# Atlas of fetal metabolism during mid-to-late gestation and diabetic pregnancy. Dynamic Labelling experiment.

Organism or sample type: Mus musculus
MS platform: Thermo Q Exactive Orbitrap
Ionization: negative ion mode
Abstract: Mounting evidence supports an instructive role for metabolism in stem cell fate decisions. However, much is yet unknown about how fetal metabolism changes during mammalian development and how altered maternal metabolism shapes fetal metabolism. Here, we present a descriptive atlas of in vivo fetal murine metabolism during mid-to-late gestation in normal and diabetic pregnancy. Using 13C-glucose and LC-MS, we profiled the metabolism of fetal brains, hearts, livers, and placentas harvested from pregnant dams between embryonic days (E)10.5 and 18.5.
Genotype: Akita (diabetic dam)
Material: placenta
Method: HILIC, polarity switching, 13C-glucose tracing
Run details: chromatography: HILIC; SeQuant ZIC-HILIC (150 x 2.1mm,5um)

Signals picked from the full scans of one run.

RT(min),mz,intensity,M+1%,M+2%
2.20,283.081,6.7e4,-,-
2.20,312.010,5.5e4,-,-
2.20,377.981,5.1e4,-,-
2.20,246.056,5.0e4,-,-
2.20,343.895,4.2e4,-,-
2.20,312.913,4.1e4,-,-
2.20,417.974,3.8e4,-,-
2.20,253.129,3.7e4,-,-
2.20,166.047,2.2e4,-,-
2.20,118.049,1.7e4,-,-
2.20,248.053,1.5e4,-,-
2.20,361.003,1.5e4,-,-
2.20,262.871,1.4e4,-,-
2.20,192.102,1.3e4,-,-
2.24,109.028,6.0e4,-,-
2.24,93.016,2.5e4,-,-
2.24,125.023,1.5e4,-,-
2.24,97.028,1.2e4,-,-
2.24,120.995,1.1e4,-,-
2.24,135.080,8.7e3,-,-
2.30,148.999,2.1e5,-,-
2.30,217.016,4.4e4,-,-
2.30,74.989,2.5e4,-,-
2.30,368.030,1.2e4,-,-
2.30,160.050,1.1e4,-,-
2.36,197.022,2.8e4,-,-
2.36,110.035,2.0e4,-,-
2.36,173.956,1.5e4,-,-
2.36,125.899,1.4e4,-,-
2.36,192.032,9.5e3,-,-
2.41,134.046,1.6e5,-,-
2.41,202.050,1.1e5,-,-
2.41,105.044,4.2e4,-,-
2.41,177.021,4.0e4,-,-
2.41,152.985,2.8e4,-,-
2.41,145.050,2.6e4,-,-
2.41,146.071,1.6e4,-,-
2.41,133.039,1.3e4,-,-
2.41,177.077,1.2e4,-,-
2.41,218.111,1.2e4,-,-
2.41,348.881,1.1e4,-,-
2.47,123.901,4.0e4,-,-
2.47,252.087,3.7e4,-,-
2.47,116.933,2.5e4,-,-
2.47,258.920,2.1e4,-,-
2.47,282.910,1.5e4,-,-
2.47,97.039,1.3e4,-,-
2.47,148.039,1.1e4,-,-
2.47,190.049,1.1e4,-,-
2.47,96.959,1.1e4,-,-
2.47,426.858,8.2e3,-,-
2.52,320.894,2.5e4,-,-
2.52,277.059,1.9e4,-,-
2.52,169.016,1.5e4,-,-
2.52,130.930,1.5e4,-,-
2.52,360.887,1.4e4,-,-
2.52,94.982,1.2e4,-,-
2.52,242.175,1.1e4,-,-
2.58,198.953,4.0e4,-,-
2.58,198.040,1.6e4,-,-
2.58,182.987,1.3e4,-,-
2.58,263.064,1.3e4,-,-
2.58,291.910,1.1e4,-,-
2.58,522.804,1.1e4,-,-
2.58,154.061,1.1e4,-,-
2.64,241.082,8.7e4,-,-
2.64,220.935,3.6e4,-,-
2.64,133.990,2.9e4,-,-
2.64,164.985,2.6e4,-,-
2.64,298.912,1.4e4,-,-
2.69,121.039,2.1e5,-,-
2.69,227.996,3.7e4,-,-
2.69,197.957,1.1e4,-,-
2.69,158.060,1.1e4,-,-
2.69,269.928,9.2e3,-,-
2.69,153.054,8.0e3,-,-
2.69,461.158,8.0e3,-,-
2.75,260.928,1.9e4,-,-
2.75,277.183,1.2e4,-,-
2.75,190.036,1.1e4,-,-
2.75,328.154,1.0e4,-,-
2.81,416.840,5.4e4,-,-
2.81,151.050,3.0e4,-,-
2.81,136.990,1.4e4,-,-
2.81,223.075,7.6e3,-,-
2.87,179.034,4.4e4,-,-
2.87,154.997,2.3e4,-,-
2.87,136.006,1.7e4,-,-
2.87,219.939,1.2e4,-,-
2.87,163.017,1.1e4,-,-
2.87,171.076,1.0e4,-,-
2.87,218.116,9.4e3,-,-
2.92,189.033,1.7e5,-,-
2.92,155.045,1.0e5,-,-
2.92,90.017,7.9e4,-,-
2.92,132.011,6.7e4,-,-
2.92,359.869,3.2e4,-,-
2.92,180.040,2.7e4,-,-
2.92,143.045,2.3e4,-,-
2.92,325.106,2.2e4,-,-
